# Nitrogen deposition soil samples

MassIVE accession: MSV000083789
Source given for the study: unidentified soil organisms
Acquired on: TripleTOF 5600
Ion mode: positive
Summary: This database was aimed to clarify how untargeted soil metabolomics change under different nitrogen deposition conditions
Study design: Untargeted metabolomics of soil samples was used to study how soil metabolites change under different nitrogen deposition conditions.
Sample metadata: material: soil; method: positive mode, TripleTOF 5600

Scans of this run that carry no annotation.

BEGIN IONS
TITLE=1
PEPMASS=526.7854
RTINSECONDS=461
61.031 7
85.030 21
87.044 8
91.045 32
97.028 47
107.088 4
115.038 13
127.037 45
133.052 19
145.048 15
147.122 25
161.131 16
241.082 19
255.217 73
417.337 38
435.275 100
END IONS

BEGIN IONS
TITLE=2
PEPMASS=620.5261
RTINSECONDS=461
89.059 4
97.103 4
133.092 8
251.196 3
295.098 7
307.265 12
308.290 8
322.267 11
324.288 100
326.123 7
346.272 9
349.283 9
END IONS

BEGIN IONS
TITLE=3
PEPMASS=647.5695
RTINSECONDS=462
109.105 2
141.128 3
177.161 3
305.171 12
306.179 9
307.267 36
324.287 100
END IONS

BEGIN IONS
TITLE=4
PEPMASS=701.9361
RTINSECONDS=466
100.112 18
133.058 20
144.066 16
171.112 15
215.140 17
227.173 15
242.149 100
247.150 22
268.175 22
286.176 36
342.224 14
342.239 25
369.248 19
384.327 50
401.352 59
429.247 16
565.344 33
665.596 63
665.628 23
666.603 35
683.611 15
684.417 54
684.916 56
684.944 15
693.405 15
693.425 75
693.912 41
693.953 15
END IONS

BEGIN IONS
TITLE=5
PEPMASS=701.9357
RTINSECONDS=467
129.100 25
134.098 40
144.067 25
187.142 49
197.127 24
227.181 19
242.150 85
268.170 21
286.175 50
342.237 45
367.238 28
369.253 55
369.266 28
384.326 79
385.334 33
401.353 25
429.251 22
468.337 37
660.341 38
665.586 22
665.608 62
666.575 25
666.616 82
684.416 82
684.925 61
685.523 28
693.410 100
693.939 72
END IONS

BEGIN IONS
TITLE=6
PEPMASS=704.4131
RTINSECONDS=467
100.113 5
134.099 11
169.024 4
181.094 7
219.124 5
242.150 5
297.200 9
379.277 10
381.295 16
560.289 12
575.835 4
704.417 100
END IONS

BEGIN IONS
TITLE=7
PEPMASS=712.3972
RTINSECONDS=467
100.113 44
134.095 73
151.059 31
242.147 39
369.237 60
423.297 52
435.265 52
641.463 32
677.503 33
677.558 65
693.402 17
704.403 100
END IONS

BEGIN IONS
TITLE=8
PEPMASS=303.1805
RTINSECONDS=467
75.026 4
104.987 9
118.997 22
121.014 100
137.007 10
203.091 48
285.166 40
END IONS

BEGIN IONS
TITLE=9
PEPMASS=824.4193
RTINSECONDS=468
57.073 3
133.068 8
147.046 11
175.038 20
193.047 11
293.116 3
303.107 13
306.085 2
321.112 100
339.125 25
423.190 37
494.215 10
525.227 16
525.252 84
705.326 12
705.347 9
807.550 3
END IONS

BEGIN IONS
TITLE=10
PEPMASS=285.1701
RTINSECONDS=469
57.071 5
67.058 2
75.029 8
81.070 5
85.104 3
95.084 7
104.981 11
109.099 4
119.000 35
121.014 100
121.104 10
137.010 4
203.092 24
217.197 10
219.087 4
END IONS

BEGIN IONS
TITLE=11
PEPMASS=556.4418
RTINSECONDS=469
45.036 7
87.039 2
89.059 41
105.070 4
133.085 44
177.110 27
191.184 5
283.178 16
371.228 100
503.377 12
521.358 24
521.434 11
539.406 19
END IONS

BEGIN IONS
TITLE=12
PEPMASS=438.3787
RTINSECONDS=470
45.036 14
69.073 3
71.088 27
85.103 4
89.062 50
91.058 16
105.068 13
133.078 38
133.089 31
163.080 31
181.091 11
197.092 6
239.144 9
421.355 100
END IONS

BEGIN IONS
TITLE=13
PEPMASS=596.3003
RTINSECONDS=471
80.052 62
105.069 21
119.088 55
149.098 9
243.112 16
273.171 12
283.154 4
319.223 13
517.255 100
517.277 11
561.364 12
561.391 12
596.307 31
END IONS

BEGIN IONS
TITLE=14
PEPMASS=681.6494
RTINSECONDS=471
100.110 4
126.053 6
164.121 4
324.295 5
358.364 100
364.363 11
381.384 34
645.614 42
645.634 82
645.663 7
663.598 15
663.650 30
681.658 7
END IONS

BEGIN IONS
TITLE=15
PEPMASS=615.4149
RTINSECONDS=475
57.076 10
81.068 8
89.063 26
95.087 7
133.083 24
134.089 11
159.115 11
177.118 18
195.042 19
201.125 19
338.277 33
472.349 39
487.341 35
487.367 20
487.398 40
518.363 62
580.382 11
598.463 100
615.420 34
END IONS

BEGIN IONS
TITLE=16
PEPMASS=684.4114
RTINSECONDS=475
73.045 10
355.289 9
416.332 3
429.083 23
514.332 4
631.487 12
664.519 19
684.404 100
END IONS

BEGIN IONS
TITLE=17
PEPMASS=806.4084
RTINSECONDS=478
137.061 3
283.091 3
289.084 63
305.118 8
306.133 14
307.093 14
321.111 60
337.112 32
339.125 23
391.136 9
423.176 48
423.207 6
427.128 3
451.147 13
483.179 100
483.206 17
544.218 11
585.245 93
687.293 6
687.338 12
753.463 13
806.399 13
END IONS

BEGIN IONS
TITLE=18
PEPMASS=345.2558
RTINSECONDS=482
41.042 13
57.073 79
83.048 3
95.090 13
100.075 52
107.086 3
156.136 100
217.104 14
END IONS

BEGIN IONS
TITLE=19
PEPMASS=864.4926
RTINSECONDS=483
85.066 3
109.029 15
127.039 6
211.096 28
295.153 35
313.167 9
385.343 5
415.232 100
793.470 4
846.561 4
END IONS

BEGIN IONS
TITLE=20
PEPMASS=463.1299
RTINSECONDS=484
73.049 10
134.062 3
149.045 20
191.002 4
207.031 58
223.065 63
249.002 6
265.020 15
267.001 21
281.051 100
297.078 13
297.099 3
341.025 2
355.067 17
371.097 11
410.348 4
429.090 3
END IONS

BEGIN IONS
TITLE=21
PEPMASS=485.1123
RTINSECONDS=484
95.050 1
207.032 16
210.032 2
223.057 1
225.037 2
255.207 4
281.040 2
281.059 5
284.055 3
285.013 6
286.056 3
431.364 3
449.393 3
468.335 7
468.358 5
485.113 100
END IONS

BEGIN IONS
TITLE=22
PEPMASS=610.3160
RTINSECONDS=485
80.050 67
91.060 3
119.085 97
133.063 20
147.063 12
157.100 8
159.116 12
187.111 2
221.079 13
221.097 9
235.154 2
254.250 5
263.131 27
266.999 19
281.058 11
326.966 14
333.220 12
333.238 6
355.071 100
397.185 10
400.963 10
531.246 15
531.271 57
531.293 9
END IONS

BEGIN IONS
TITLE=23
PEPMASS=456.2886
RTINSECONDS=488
79.054 9
91.055 22
93.069 10
105.070 16
107.048 10
107.085 9
117.070 13
121.064 11
129.069 14
131.086 19
141.068 8
143.085 15
145.065 9
155.087 20
159.082 9
165.069 8
171.079 11
185.095 11
209.097 11
315.281 9
357.337 8
403.352 10
421.329 18
421.360 13
438.373 8
439.299 9
439.357 8
456.287 100
END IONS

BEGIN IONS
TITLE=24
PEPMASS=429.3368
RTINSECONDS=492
69.074 100
93.077 93
111.077 51
121.070 53
269.186 79
300.267 42
END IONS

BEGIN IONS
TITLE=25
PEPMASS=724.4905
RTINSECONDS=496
86.099 12
109.104 7
245.188 16
280.264 28
391.306 69
409.311 100
410.313 20
417.347 7
427.304 41
427.343 14
444.313 28
444.374 14
445.233 42
445.338 42
445.363 14
463.344 21
509.380 37
509.403 7
689.500 35
689.532 35
707.476 26
707.547 53
END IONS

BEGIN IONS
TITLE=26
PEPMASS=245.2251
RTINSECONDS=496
55.056 8
65.040 13
67.053 45
69.069 16
77.040 11
79.056 86
81.065 8
81.074 45
83.082 11
91.054 79
93.070 63
95.085 62
105.070 48
107.082 10
109.100 19
113.962 17
117.069 14
119.084 43
121.101 65
133.101 49
147.107 8
147.116 27
149.132 27
161.128 55
163.149 30
175.149 29
203.174 9
245.222 100
END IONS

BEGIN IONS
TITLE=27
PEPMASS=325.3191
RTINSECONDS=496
46.069 100
67.058 13
79.056 5
81.072 22
83.086 5
95.088 16
97.100 5
107.087 11
133.099 12
END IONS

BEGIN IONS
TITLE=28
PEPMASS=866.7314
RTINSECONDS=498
85.064 6
109.098 7
177.126 11
263.162 9
263.233 10
264.239 5
279.252 8
280.262 24
307.221 8
307.727 21
333.236 9
336.182 19
337.190 74
338.196 22
447.343 27
447.848 30
447.865 34
448.346 10
448.364 7
521.351 14
531.302 5
571.003 8
587.371 12
587.453 15
587.486 100
587.987 12
606.597 12
831.534 18
END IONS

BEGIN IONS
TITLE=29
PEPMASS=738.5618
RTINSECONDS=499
125.132 3
149.134 3
219.215 4
227.145 2
245.149 2
267.114 3
297.219 2
315.233 100
316.235 3
333.244 17
415.166 3
441.332 3
459.309 30
703.516 4
720.558 3
END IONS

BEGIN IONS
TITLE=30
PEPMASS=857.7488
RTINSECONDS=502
299.236 100
299.738 9
438.863 76
438.890 22
439.358 20
439.379 10
578.470 14
578.491 56
578.987 34
718.115 8
END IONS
